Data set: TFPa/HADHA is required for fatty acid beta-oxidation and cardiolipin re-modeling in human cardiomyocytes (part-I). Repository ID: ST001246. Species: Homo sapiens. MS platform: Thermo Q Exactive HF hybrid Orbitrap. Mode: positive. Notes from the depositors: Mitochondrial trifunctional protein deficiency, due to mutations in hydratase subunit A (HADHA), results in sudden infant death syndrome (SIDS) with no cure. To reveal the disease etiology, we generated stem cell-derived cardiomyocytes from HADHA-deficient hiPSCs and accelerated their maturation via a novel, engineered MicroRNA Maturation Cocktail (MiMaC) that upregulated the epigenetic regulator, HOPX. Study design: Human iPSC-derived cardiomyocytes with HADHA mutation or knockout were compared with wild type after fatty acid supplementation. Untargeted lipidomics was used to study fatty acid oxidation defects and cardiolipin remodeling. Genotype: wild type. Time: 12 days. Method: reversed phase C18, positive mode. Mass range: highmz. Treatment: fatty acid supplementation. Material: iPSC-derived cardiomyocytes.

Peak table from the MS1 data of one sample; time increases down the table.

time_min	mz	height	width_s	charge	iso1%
4.23	1612.0101	1.5e5	2	1	94
4.23	1568.0463	1.3e5	2	1	100
4.23	1539.2351	7.5e4	8	-	-
4.23	1669.9687	6.2e4	2	1	92
4.23	1547.0687	3.0e4	2	1	49
4.23	1605.9931	2.6e4	2	1	86
4.23	1727.9280	3.0e4	2	1	106
4.24	1539.8070	4.4e4	8	-	-
4.25	1795.6073	3.3e4	6	-	-
4.25	1346.7045	3.7e4	5	-	-
4.25	1323.6962	2.8e4	2	-	-
4.26	1698.0092	9.2e4	2	1	106
4.26	1539.0928	5.5e4	7	-	-
4.26	1757.9751	3.7e4	1	-	-
4.26	1701.0236	2.5e4	2	1	59
4.26	1676.0270	1.2e5	2	1	98
4.26	1300.7549	3.9e4	2	2	162
4.26	1795.4385	3.5e4	2	2	183
4.26	1539.6640	5.4e4	6	-	-
4.26	1243.7547	1.8e5	3	1	70
4.26	1654.0445	1.4e5	2	1	93
4.26	1539.5174	8.4e4	2	-	-
4.26	1700.0180	6.3e4	2	-	-
4.26	1268.7459	5.9e4	2	-	-
4.26	1741.5052	4.4e4	2	1	85
4.26	1895.9042	4.0e4	3	1	87
4.26	1632.0631	3.9e4	2	1	111
4.26	1958.8815	3.2e4	4	1	122
4.26	1815.9302	2.9e4	1	-	-
4.26	1330.7497	5.4e4	3	-	-
4.26	1347.0821	4.1e4	8	-	-
4.26	1730.5184	3.6e4	2	2	117
4.26	1733.9920	2.8e4	4	-	-
4.26	1462.1727	2.5e4	4	-	-
4.26	1886.9184	2.5e4	1	1	112
4.27	1347.3324	3.4e4	7	-	-
4.27	1372.2256	2.8e4	4	-	-
4.27	1738.5062	2.7e4	2	1	74
4.27	1409.6959	2.6e4	3	2	106
4.27	1776.9763	2.5e4	2	-	-
4.28	1762.5280	1.6e5	2	1	73
4.28	1841.9666	1.6e5	3	1	101
4.28	1777.9900	1.2e5	3	1	102
4.28	1402.2130	1.1e5	3	2	88
4.28	1372.7324	1.1e5	3	2	148
4.28	1332.7619	9.5e4	3	2	161
4.28	1735.1009	8.9e4	2	1	95
4.28	1756.0068	8.4e4	2	1	85
4.28	1780.9974	8.3e4	2	1	119
4.28	1899.9233	7.5e4	3	1	106
4.28	1902.9288	6.0e4	3	1	89
4.28	1837.9461	5.9e4	3	1	89
4.28	1799.9725	5.8e4	3	1	91
4.28	1778.4891	5.7e4	2	2	212
4.28	1431.1910	5.2e4	3	2	107
4.28	1809.9729	4.9e4	1	1	127
4.28	1835.9463	4.9e4	3	-	-
4.28	1848.9494	4.7e4	3	1	81
4.28	1770.0018	4.4e4	3	2	161
4.28	1870.9520	4.3e4	3	1	112
4.28	1881.9508	4.2e4	4	-	-
4.28	1690.0273	4.1e4	3	-	-
4.28	1722.0557	3.9e4	2	-	-
4.28	1856.9592	3.9e4	4	1	97
4.28	1767.4934	3.8e4	2	1	77
4.28	1460.6699	3.7e4	3	1	75
4.28	1816.9469	3.7e4	4	1	125
4.28	1894.9090	3.6e4	3	-	-
4.28	1878.9279	3.5e4	3	1	128
4.28	1788.4837	3.4e4	3	2	148
4.28	1398.7000	3.3e4	3	2	129
4.28	1805.9935	3.2e4	6	-	-
4.28	1337.7377	3.2e4	2	2	114
4.28	1412.7118	3.1e4	3	-	-
4.28	1767.9932	3.1e4	2	1	71
4.28	1808.4608	3.1e4	2	1	77
4.28	1377.7092	3.0e4	3	1	93
4.28	1615.0719	2.8e4	4	-	-
4.28	1712.0046	2.7e4	4	-	-
4.28	1459.1617	2.7e4	2	1	99
4.28	1891.9347	2.7e4	3	-	-
4.28	1318.7546	2.7e4	3	2	159
4.28	1937.8859	2.7e4	3	-	-
4.28	1919.9016	2.6e4	4	-	-
4.28	1692.0310	2.6e4	3	-	-
4.28	1908.9131	2.6e4	4	-	-
4.28	1851.4444	2.6e4	2	-	-
4.28	1847.4395	2.6e4	2	1	138
4.28	1833.4795	2.5e4	2	2	140
4.28	1931.9004	2.5e4	3	-	-
4.28	1343.7535	2.5e5	3	2	125
4.28	1784.5105	1.6e5	2	1	85
4.28	1781.5012	8.2e4	2	2	121
4.28	1340.7440	8.1e4	3	2	136
4.28	1311.7789	6.4e4	2	1	64
4.28	1329.7476	5.2e4	3	2	136
4.28	1369.7215	5.1e4	3	2	142
4.28	1842.4641	5.0e4	3	2	323
4.28	1759.5132	4.6e4	2	2	136
4.28	1810.4737	4.5e4	3	2	138
